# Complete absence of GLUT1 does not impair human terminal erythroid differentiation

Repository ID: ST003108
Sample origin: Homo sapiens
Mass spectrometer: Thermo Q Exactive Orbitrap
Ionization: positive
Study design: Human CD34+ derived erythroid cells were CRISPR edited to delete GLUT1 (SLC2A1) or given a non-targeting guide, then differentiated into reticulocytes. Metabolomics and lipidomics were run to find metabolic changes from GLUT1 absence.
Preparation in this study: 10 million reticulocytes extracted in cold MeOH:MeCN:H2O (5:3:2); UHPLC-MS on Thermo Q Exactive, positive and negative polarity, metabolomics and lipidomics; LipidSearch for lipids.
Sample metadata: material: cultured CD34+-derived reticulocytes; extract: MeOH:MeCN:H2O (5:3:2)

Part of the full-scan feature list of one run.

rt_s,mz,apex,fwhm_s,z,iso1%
23,322.0765,7.4e3,5,-,-
23,112.0636,6.9e3,3,-,-
23,130.0169,6.7e3,9,-,-
24,165.0910,7.1e3,3,-,-
24,142.9385,6.4e3,4,-,-
24,174.1276,6.3e3,4,-,-
24,97.0095,9.6e3,6,-,-
24,155.0702,8.4e3,8,-,-
24,160.9647,8.0e3,4,-,-
25,91.0281,1.3e4,26,-,-
25,269.2472,8.9e3,10,-,-
25,115.0393,7.6e3,7,-,-
25,211.1326,6.1e3,4,-,-
25,429.0881,8.1e3,18,-,-
25,119.0857,7.3e3,7,-,-
25,137.0596,7.1e3,12,-,-
25,70.0741,7.1e3,4,-,-
25,760.2198,7.0e3,5,-,-
26,87.5055,1.3e4,7,-,-
26,150.0444,8.4e3,15,-,-
26,118.9429,7.6e3,6,-,-
26,224.0671,6.9e3,4,-,-
26,215.0160,6.9e3,10,-,-
26,450.0179,8.2e3,6,-,-
26,117.0912,6.9e3,10,-,-
27,88.1127,9.3e3,12,-,-
27,237.1120,7.1e3,5,-,-
27,113.0906,7.8e3,5,-,-
27,97.0290,7.4e3,13,-,-
28,165.0910,6.6e3,3,-,-
29,87.5064,1.5e4,4,-,-
29,111.1172,7.4e3,10,-,-
30,135.0029,9.8e3,9,-,-
30,142.9386,7.1e3,4,-,-
30,142.1194,6.8e3,3,-,-
30,295.1185,3.8e4,3,-,-
30,297.1151,2.5e4,2,-,-
31,331.0924,1.9e4,2,-,-
31,329.0951,3.2e4,3,-,-
31,88.5097,3.0e4,4,-,-
31,596.1363,1.3e4,9,-,-
31,629.1944,1.1e4,28,-,-
32,293.1185,6.4e4,3,-,-
32,303.1474,4.8e4,2,-,-
32,320.3015,1.8e4,2,-,-
32,287.1750,1.7e4,2,-,-
32,238.1294,1.2e4,4,-,-
32,71.5755,1.6e5,3,-,-
32,141.1385,1.5e5,6,-,-
32,102.6173,1.2e5,3,-,-
32,200.7659,9.4e4,3,-,-
32,220.1106,4.5e4,2,-,-
32,199.4343,4.2e4,3,-,-
32,90.0090,4.0e4,4,-,-
32,80.0886,3.8e4,3,-,-
32,360.1689,2.6e4,2,-,-
32,101.1078,1.5e4,2,-,-
32,308.1335,1.5e5,3,-,-
32,300.6449,1.3e5,3,2,24
32,71.5300,1.2e5,2,-,-
32,70.0660,1.1e5,4,-,-
32,186.1963,1.0e5,3,-,-
32,240.4485,6.8e4,3,-,-
32,99.0445,6.6e4,3,-,-
32,188.7589,6.3e4,3,-,-
32,94.5455,5.8e4,1,-,-
32,91.5053,4.9e4,4,-,-
32,292.1414,4.6e4,3,-,-
32,261.1688,4.4e4,2,-,-
32,162.0760,2.4e4,3,-,-
33,271.1973,1.5e5,2,1,17
33,214.1398,1.3e5,2,-,-
33,243.6495,1.2e5,3,2,33
33,188.1154,9.7e4,2,-,-
33,162.4407,5.3e4,2,-,-
33,158.0810,4.6e4,3,-,-
33,439.2141,4.2e4,3,-,-
33,204.1109,3.8e4,1,-,-
33,80.0351,3.3e4,2,-,-
33,115.0393,2.8e4,2,-,-
33,216.1374,2.4e4,2,-,-
33,98.9618,2.1e4,3,-,-
33,140.0705,1.7e4,2,-,-
33,146.0811,1.7e4,4,-,-
33,172.1806,1.5e5,3,-,-
33,90.5076,1.3e5,3,-,-
33,86.0789,7.4e4,2,-,-
33,302.6244,6.2e4,1,-,-
33,255.9386,5.7e4,2,-,-
33,179.9809,3.2e4,1,-,-
33,91.0065,3.2e4,1,-,-
33,194.1022,3.0e4,3,-,-
33,171.1005,2.9e4,3,-,-
33,294.1175,2.9e4,3,-,-
33,202.9971,2.7e4,1,-,-
33,116.9621,2.6e4,2,-,-
33,264.1430,1.6e4,2,-,-
34,149.5972,2.4e5,2,-,-
34,200.9727,2.4e5,2,1,21
34,291.6395,2.1e5,3,-,-
34,123.0792,1.8e5,2,-,-
34,141.0063,1.8e5,2,-,-
34,94.5473,1.7e5,2,-,-
34,68.9830,1.6e5,2,-,-
34,71.5316,1.4e5,2,-,-
34,86.9933,1.4e5,2,-,-
34,65.0739,1.4e5,3,-,-
34,124.0412,1.3e5,2,-,-
34,117.9907,1.2e5,1,-,-
34,246.1193,1.2e5,2,-,-
34,218.9833,1.2e5,2,-,-
34,221.1241,1.1e5,3,-,-
34,75.0330,1.0e5,2,-,-
34,94.5920,1.0e5,2,-,-
34,267.4407,9.8e4,2,-,-
34,89.1079,9.5e4,4,-,-
34,230.0480,8.8e4,2,-,-
34,143.0036,8.4e4,1,-,-
34,124.0244,8.0e4,2,-,-
34,234.1809,7.8e4,2,-,-
34,91.0147,7.4e4,2,-,-
34,132.5784,7.1e4,2,-,-
34,78.0815,6.9e4,4,-,-
34,81.5213,6.7e4,4,-,-
34,118.0351,6.1e4,2,-,-
34,66.0197,5.7e4,2,-,-
34,89.5455,5.7e4,1,-,-
34,248.1056,5.6e4,2,-,-
34,98.0969,5.5e4,4,-,-
34,115.1232,5.3e4,2,-,-
34,268.9474,5.3e4,1,-,-
34,179.9904,4.9e4,1,-,-
34,119.9879,4.7e4,1,-,-
34,183.1490,4.7e4,2,-,-
34,142.0349,4.1e4,2,-,-
34,77.0737,4.1e4,2,-,-
34,244.9466,4.0e4,2,-,-
34,184.9600,4.0e4,1,-,-
34,150.0989,3.9e4,2,-,-
34,255.6021,3.9e4,2,-,-
34,400.6574,3.8e4,2,-,-
34,263.6486,3.5e4,1,-,-
34,80.5404,3.3e4,1,-,-
34,385.1776,3.2e4,2,-,-
34,154.1225,2.7e4,1,-,-
34,156.0140,2.7e4,1,-,-
34,161.9800,2.6e4,1,-,-
34,65.0120,2.5e4,1,-,-
34,132.5763,2.5e4,2,-,-
34,88.9909,2.5e4,1,-,-
34,144.9568,2.4e4,3,-,-
34,282.6343,2.4e4,2,-,-
34,161.0294,2.4e4,1,-,-
34,169.0456,2.2e4,1,-,-
34,209.9336,2.1e4,1,-,-
34,232.9226,1.9e4,1,-,-
34,236.1127,1.8e4,2,-,-
34,94.5460,2.5e5,2,-,-
34,86.0971,1.3e5,3,-,-
34,265.0151,1.1e5,2,-,-
34,305.1476,6.7e4,1,-,-
34,127.0963,5.4e4,2,-,-
34,91.5429,4.8e4,2,-,-
34,117.1024,4.2e4,3,-,-
34,149.9528,4.1e4,2,-,-
34,165.1128,3.1e4,2,-,-
34,113.1094,2.6e4,3,-,-
34,318.9367,1.9e5,1,-,-
34,116.0708,1.7e5,3,-,-
34,133.0971,1.4e5,2,-,-
34,250.9495,1.3e5,1,-,-
34,139.0977,1.1e5,3,-,-
34,268.9600,1.0e5,1,-,-
34,130.1357,7.5e4,4,-,-
34,339.1848,3.1e4,2,-,-
34,503.3177,3.0e4,3,-,-
35,614.2980,9.9e4,2,-,-
35,75.0924,9.3e4,4,-,-
35,342.9285,7.5e4,1,-,-
35,680.8676,2.7e5,1,-,-
35,288.9176,2.7e5,2,-,-
35,748.8548,2.5e5,1,-,-
35,424.8924,2.2e5,1,-,-
35,816.8419,2.0e5,1,-,-
35,147.1621,1.6e5,5,-,-
35,356.9051,1.4e5,1,-,-
35,884.8300,1.4e5,1,-,-
35,560.8674,1.3e5,1,-,-
35,628.8540,1.2e5,1,-,-
35,492.8799,1.2e5,1,-,-
35,696.8413,1.0e5,1,-,-
35,304.8930,9.5e4,1,-,-
35,127.1231,8.2e4,4,-,-
35,832.8158,7.7e4,1,-,-
35,764.8283,7.6e4,1,-,-
35,900.8038,7.3e4,1,-,-
35,290.9154,6.3e4,1,-,-
35,426.8903,4.6e4,1,-,-
35,327.0509,2.3e5,2,-,-
35,177.0608,2.2e5,2,-,-
